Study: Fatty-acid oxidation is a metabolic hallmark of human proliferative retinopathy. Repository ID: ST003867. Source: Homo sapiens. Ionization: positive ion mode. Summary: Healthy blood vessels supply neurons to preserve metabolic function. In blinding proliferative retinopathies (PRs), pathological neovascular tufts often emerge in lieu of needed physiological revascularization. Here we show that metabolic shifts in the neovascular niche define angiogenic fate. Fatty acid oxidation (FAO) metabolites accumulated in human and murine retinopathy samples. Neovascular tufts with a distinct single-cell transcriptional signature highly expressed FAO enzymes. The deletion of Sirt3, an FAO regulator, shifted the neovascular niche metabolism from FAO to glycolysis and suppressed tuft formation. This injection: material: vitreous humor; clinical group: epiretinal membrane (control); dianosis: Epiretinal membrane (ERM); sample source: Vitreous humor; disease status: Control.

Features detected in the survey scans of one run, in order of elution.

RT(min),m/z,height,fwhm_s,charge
7.17,194.022,8.3e5,5,1
7.17,167.093,1.9e5,4,-
7.17,152.054,1.2e5,4,-
7.17,329.997,1.2e5,5,-
7.17,214.141,8.6e4,4,-
7.18,133.032,1.2e6,5,1
7.18,104.053,4.5e5,5,1
7.18,271.965,1.4e5,5,-
7.18,151.062,1.3e5,5,-
7.18,245.004,8.2e4,4,-
7.20,128.082,1.0e5,4,-
7.22,254.008,2.2e5,4,-
7.22,152.070,1.5e5,5,-
7.22,389.983,1.5e5,5,-
7.23,176.066,1.6e6,5,1
7.23,141.959,1.6e6,6,-
7.24,75.100,7.6e5,6,-
7.24,130.109,1.3e5,37,-
7.26,731.606,1.1e5,5,1
7.27,304.894,4.5e5,14,-
7.27,134.117,3.1e5,3,-
7.28,158.964,1.4e6,2,-
7.28,90.977,8.8e5,3,-
7.28,312.040,6.3e5,2,1
7.28,115.087,1.0e5,4,-
7.28,242.925,9.1e4,2,-
7.29,165.113,1.5e6,7,1
7.29,270.978,3.8e5,3,-
7.29,104.107,2.7e5,4,-
7.29,753.588,1.2e5,6,1
7.29,203.052,8.3e4,3,-
7.30,126.066,2.5e5,3,-
7.30,258.108,1.7e5,3,-
7.30,214.085,8.5e4,3,-
7.30,245.222,7.8e4,5,-
7.31,725.556,1.7e5,4,1
7.31,173.078,1.7e5,5,-
7.31,793.543,1.4e5,2,1
7.31,703.574,1.1e5,3,1
7.32,226.930,8.6e4,6,-
